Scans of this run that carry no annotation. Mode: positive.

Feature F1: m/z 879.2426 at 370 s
[132.991:21], [186.046:27], [335.891:25], [340.404:22], [365.132:100], [365.212:25], [372.174:21], [385.164:21], [386.164:23], [387.119:23], [456.828:22], [537.410:53], [538.762:23], [605.006:24]

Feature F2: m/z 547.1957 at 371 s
[121.105:77], [259.916:51], [284.005:84], [293.222:100], [342.924:54], [344.204:79], [349.154:37], [371.165:40], [380.743:40], [471.301:37], [473.443:61], [542.806:47], [545.327:79], [545.392:65]

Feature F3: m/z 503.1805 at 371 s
[155.084:78], [209.978:82], [235.158:66], [254.983:71], [258.174:66], [266.975:68], [286.206:75], [306.281:77], [331.177:74], [371.107:66], [371.145:100], [455.935:85], [460.190:82], [499.227:85]

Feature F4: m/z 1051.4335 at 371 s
[120.984:8], [231.265:8], [357.151:10], [369.330:8], [377.310:9], [449.211:9], [511.224:9], [537.284:8], [537.394:100], [538.399:25], [539.391:14], [594.943:8], [696.310:8], [1048.488:8]

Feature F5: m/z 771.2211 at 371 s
[226.953:84], [255.199:100], [261.098:88], [357.140:90], [367.161:80], [371.154:94], [391.182:72], [410.305:80], [523.251:68], [570.167:86], [614.367:80], [642.041:88], [665.376:88], [731.333:84]

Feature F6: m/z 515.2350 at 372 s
[115.025:100], [128.957:29], [143.011:29], [144.021:16], [149.020:48], [215.142:29], [217.995:50], [226.918:24], [237.079:34], [285.126:42], [300.139:37], [339.042:21], [351.128:20], [371.174:39]

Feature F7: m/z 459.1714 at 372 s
[218.939:100], [254.995:57], [259.166:52], [299.275:61], [321.898:52], [354.811:50], [359.132:61], [370.168:50], [371.150:94], [381.104:70], [403.860:72], [405.277:39], [434.493:74], [457.227:57]

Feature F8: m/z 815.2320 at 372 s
[277.121:66], [303.147:100], [307.124:64], [317.914:62], [374.015:58], [415.916:61], [483.184:67], [538.399:64], [539.186:64], [539.399:100], [603.058:64], [686.654:84], [729.397:58], [764.979:64]

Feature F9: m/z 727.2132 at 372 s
[209.087:62], [283.247:72], [317.152:64], [371.160:100], [379.780:72], [387.142:81], [399.182:66], [430.388:66], [459.298:64], [472.066:83], [479.228:71], [693.225:64], [709.962:72], [723.973:79]

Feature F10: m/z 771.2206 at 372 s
[215.084:56], [236.160:58], [254.903:49], [301.161:51], [372.157:64], [375.186:55], [401.167:100], [419.236:69], [457.781:60], [601.436:55], [604.378:51], [638.233:61], [648.877:50], [685.387:57]

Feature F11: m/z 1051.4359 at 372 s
[156.896:11], [192.085:10], [228.985:11], [250.216:11], [371.163:14], [372.185:12], [400.193:10], [483.176:11], [507.146:13], [537.391:100], [538.401:83], [539.394:22], [541.573:10], [611.784:14]

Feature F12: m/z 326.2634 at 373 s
[126.996:47], [132.091:71], [146.054:59], [170.200:61], [171.011:94], [185.029:61], [186.024:90], [186.222:100], [216.994:49], [226.948:63], [244.810:10], [311.292:47]

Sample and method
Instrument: maXis
Extract: methanol
Method: Bruker maXis qTOF, C18, positive ESI, data-dependent MS/MS
Material: ELEGANTISSINE
Run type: standard
Dataset: Pretwick Phytochemical Library (NIH)
Repository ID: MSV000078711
